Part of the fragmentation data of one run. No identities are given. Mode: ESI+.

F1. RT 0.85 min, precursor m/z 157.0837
72.9868  6 | 78.9965  8 | 97.0080  22 | 106.9676  6 | 106.9927  7 | 115.9693  25 | 116.9283  5 | 116.9745  6 | 124.9751  24 | 125.0022  12 | 125.9702  5 | 133.9795  67 | 134.9418  15 | 134.9819  12 | 138.9571  15 | 142.9841  100 | 143.9832  8 | 152.9520  12

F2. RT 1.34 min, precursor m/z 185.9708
84.9597  20 | 98.9873  5 | 104.9582  10 | 115.9701  12 | 120.9547  13 | 122.9694  8 | 124.9740  29 | 133.9807  65 | 134.9400  7 | 134.9772  6 | 138.9659  14 | 142.9850  100 | 143.9859  7 | 144.9797  4 | 152.9540  6 | 156.9742  32 | 162.9748  7 | 163.9656  4 | 166.9592  4 | 170.9660  4 | 171.9819  6 | 172.9680  10 | 174.9843  69

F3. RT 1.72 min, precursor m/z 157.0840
72.9879  8 | 78.9976  14 | 88.9824  6 | 97.0074  19 | 103.9965  10 | 106.9636  7 | 106.9909  15 | 115.9702  12 | 116.9316  5 | 120.9515  6 | 124.9747  31 | 125.0027  11 | 133.9799  50 | 134.9431  10 | 134.9836  7 | 142.9848  100 | 143.9830  9 | 152.9510  9

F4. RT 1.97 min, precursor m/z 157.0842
60.9891  9 | 63.0024  6 | 72.9869  6 | 78.9972  10 | 94.9900  8 | 96.9947  5 | 97.0077  10 | 97.9588  5 | 103.9976  6 | 106.9644  10 | 106.9916  24 | 115.9695  23 | 116.9745  10 | 124.9757  40 | 125.0016  14 | 133.9799  56 | 134.9417  10 | 134.9796  8 | 135.9412  5 | 138.9572  8 | 142.9852  100 | 143.9852  12 | 152.9516  10

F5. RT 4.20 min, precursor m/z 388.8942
282.8789  35 | 290.9027  50 | 310.8777  36 | 318.9064  48 | 320.8855  53 | 336.9157  100 | 346.9002  58 | 364.9075  71 | 368.8846  52 | 370.8819  81 | 387.2335  42

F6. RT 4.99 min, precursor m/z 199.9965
84.9598  6 | 106.9937  8 | 138.9649  12 | 140.9616  15 | 152.9526  5 | 156.9686  30 | 158.9686  42 | 168.9676  5 | 174.9768  63 | 175.9748  10 | 176.9803  100 | 177.9824  8 | 192.9796  9 | 194.9896  26

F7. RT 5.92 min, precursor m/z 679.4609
679.4594  100

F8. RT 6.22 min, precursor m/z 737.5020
737.5045  100

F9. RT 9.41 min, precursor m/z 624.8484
477.9899  5 | 540.0067  11 | 622.0302  100 | 623.0320  15

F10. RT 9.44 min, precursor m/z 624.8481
477.9910  3 | 540.0059  10 | 622.0293  100 | 623.0322  16

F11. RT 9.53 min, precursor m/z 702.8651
90.9770  8 | 158.9641  21 | 216.9221  3 | 226.9505  100 | 294.9405  4 | 362.9298  12 | 430.9182  6

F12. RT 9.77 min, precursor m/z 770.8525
90.9764  11 | 158.9662  17 | 226.9522  100 | 227.9555  6 | 294.9359  5 | 362.9261  23 | 369.3536  17 | 386.3737  6 | 430.9159  14 | 755.7112  13 | 756.7067  8 | 767.5263  7 | 768.1364  6 | 768.2800  6 | 768.5330  5

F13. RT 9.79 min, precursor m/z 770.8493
90.9763  8 | 158.9668  16 | 226.9515  100 | 227.9562  9 | 294.9365  15 | 362.9233  18 | 369.3549  5 | 386.3839  5 | 430.9162  13 | 520.7825  4 | 755.7043  8 | 767.7847  5 | 768.3126  4 | 768.5300  9

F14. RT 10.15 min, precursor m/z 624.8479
158.9638  4 | 216.9232  6 | 226.9525  10 | 477.9877  3 | 540.0048  10 | 558.0159  4 | 622.0295  100 | 623.0319  17

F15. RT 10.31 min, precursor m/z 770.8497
90.9767  6 | 129.9882  3 | 158.9642  21 | 216.9229  5 | 226.9509  100 | 227.9542  3 | 265.9614  4 | 294.9385  9 | 362.9276  21 | 369.3492  5 | 430.9124  13 | 498.9015  3 | 759.5104  3 | 767.7707  4 | 768.2948  7 | 768.5360  4

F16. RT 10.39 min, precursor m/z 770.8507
90.9783  5 | 158.9633  20 | 216.9235  7 | 226.9516  100 | 227.9557  6 | 265.9619  4 | 294.9372  9 | 362.9237  21 | 369.3515  5 | 430.9143  19 | 498.9070  5 | 767.7728  6 | 768.0352  6 | 768.1226  5 | 768.2905  5

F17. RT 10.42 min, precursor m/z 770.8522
90.9767  7 | 158.9641  15 | 216.9272  5 | 226.9516  100 | 265.9595  6 | 294.9367  6 | 362.9268  20 | 369.3522  3 | 430.9152  17 | 767.5355  4 | 767.7842  7 | 768.0356  8 | 768.2913  4 | 768.5412  3 | 768.7385  3

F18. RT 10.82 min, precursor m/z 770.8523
90.9780  8 | 158.9644  19 | 216.9207  4 | 226.9521  100 | 265.9605  4 | 294.9389  6 | 362.9267  22 | 369.3526  6 | 430.9118  13 | 767.5342  5 | 767.7772  5 | 768.0270  6 | 768.5294  4

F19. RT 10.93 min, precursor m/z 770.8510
90.9769  5 | 129.9888  4 | 158.9642  17 | 226.9511  100 | 294.9413  7 | 362.9269  20 | 430.9135  13 | 767.5314  5 | 767.7725  8 | 768.0320  7 | 768.5259  7

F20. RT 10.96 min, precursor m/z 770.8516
90.9759  5 | 158.9639  14 | 226.9515  100 | 227.9530  4 | 265.9629  4 | 294.9383  9 | 362.9277  18 | 369.3538  4 | 430.9153  10 | 767.7877  6 | 768.0341  4 | 768.5322  5

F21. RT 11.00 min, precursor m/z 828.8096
90.9771  12 | 158.9644  13 | 216.9230  37 | 218.9170  9 | 226.9527  100 | 265.9643  9 | 282.9565  5 | 284.9083  4 | 294.9400  6 | 352.8995  29 | 354.8942  9 | 362.9230  16 | 379.9139  4 | 420.8845  21 | 422.8766  10 | 430.9117  11 | 488.8700  5 | 490.8653  4 | 556.8607  4 | 826.5295  4

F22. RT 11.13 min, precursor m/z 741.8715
90.9772  13 | 129.9870  19 | 158.9643  19 | 197.9720  6 | 200.9489  6 | 216.9226  13 | 226.9513  100 | 265.9622  82 | 266.9658  8 | 362.9216  8 | 401.9348  16 | 469.9320  5 | 738.5188  12 | 738.7624  17 | 739.0101  9 | 739.2692  13 | 739.5168  8

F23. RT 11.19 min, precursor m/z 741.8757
90.9772  12 | 129.9877  29 | 158.9652  24 | 197.9729  6 | 216.9234  14 | 226.9518  100 | 265.9623  76 | 266.9679  12 | 294.9390  8 | 362.9255  14 | 401.9394  15 | 469.9279  7 | 738.5171  13 | 738.7555  10 | 738.8922  5 | 739.0162  14 | 739.1043  7 | 739.2592  8 | 739.5107  5

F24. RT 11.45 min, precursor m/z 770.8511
90.9762  4 | 158.9634  13 | 226.9516  100 | 227.9537  5 | 265.9633  5 | 294.9376  9 | 362.9264  27 | 363.9294  3 | 430.9134  12 | 767.7770  3 | 768.0339  5 | 768.2867  3 | 768.5266  3

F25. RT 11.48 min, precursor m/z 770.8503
90.9759  4 | 158.9644  12 | 226.9514  100 | 227.9559  4 | 265.9636  4 | 294.9386  8 | 362.9259  25 | 430.9143  14 | 498.9026  4 | 767.5257  4 | 767.7822  4 | 768.0346  4 | 768.2834  3 | 768.5303  4

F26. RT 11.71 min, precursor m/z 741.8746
90.9766  6 | 129.9875  27 | 158.9644  28 | 197.9724  8 | 198.9555  5 | 200.9522  4 | 226.9511  93 | 265.9620  100 | 266.9633  8 | 268.9645  11 | 333.9521  4 | 362.9296  10 | 401.9394  17 | 738.5171  10 | 738.7703  17 | 739.0133  13 | 739.1666  6 | 739.2654  8

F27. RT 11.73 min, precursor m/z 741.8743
90.9758  8 | 129.9869  20 | 158.9640  23 | 197.9735  8 | 200.9546  6 | 226.9513  100 | 265.9621  86 | 266.9640  6 | 268.9604  7 | 294.9420  8 | 333.9470  9 | 362.9232  13 | 401.9371  10 | 430.9167  7 | 469.9259  9 | 738.5016  6 | 738.7661  14 | 739.0092  9 | 739.2485  7 | 739.3042  8 | 739.5059  8 | 739.6873  5

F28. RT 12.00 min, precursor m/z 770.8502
90.9765  4 | 158.9639  17 | 226.9518  100 | 227.9555  4 | 265.9654  4 | 294.9410  8 | 362.9261  24 | 430.9138  18 | 767.5339  3 | 767.7814  5 | 768.0297  4 | 768.2818  4

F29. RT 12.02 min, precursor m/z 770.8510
90.9763  4 | 158.9645  21 | 226.9509  100 | 227.9538  5 | 265.9641  4 | 294.9359  9 | 362.9246  26 | 430.9151  14 | 767.5272  3 | 767.7803  4 | 768.0377  4

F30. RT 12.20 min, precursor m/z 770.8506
90.9758  4 | 158.9646  18 | 226.9517  100 | 227.9554  4 | 294.9389  7 | 362.9256  23 | 430.9138  16

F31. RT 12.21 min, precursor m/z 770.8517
90.9769  3 | 158.9639  20 | 226.9516  100 | 227.9558  4 | 294.9393  5 | 362.9264  22 | 430.9145  12

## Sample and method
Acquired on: impact
Study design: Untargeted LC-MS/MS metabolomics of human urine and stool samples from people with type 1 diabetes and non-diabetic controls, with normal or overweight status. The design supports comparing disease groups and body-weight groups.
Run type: blank
Method: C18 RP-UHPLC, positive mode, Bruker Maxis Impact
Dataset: SEED - Disease-associated microbial species, for disease diagnosis and preventionof Type I diabetes
Tags: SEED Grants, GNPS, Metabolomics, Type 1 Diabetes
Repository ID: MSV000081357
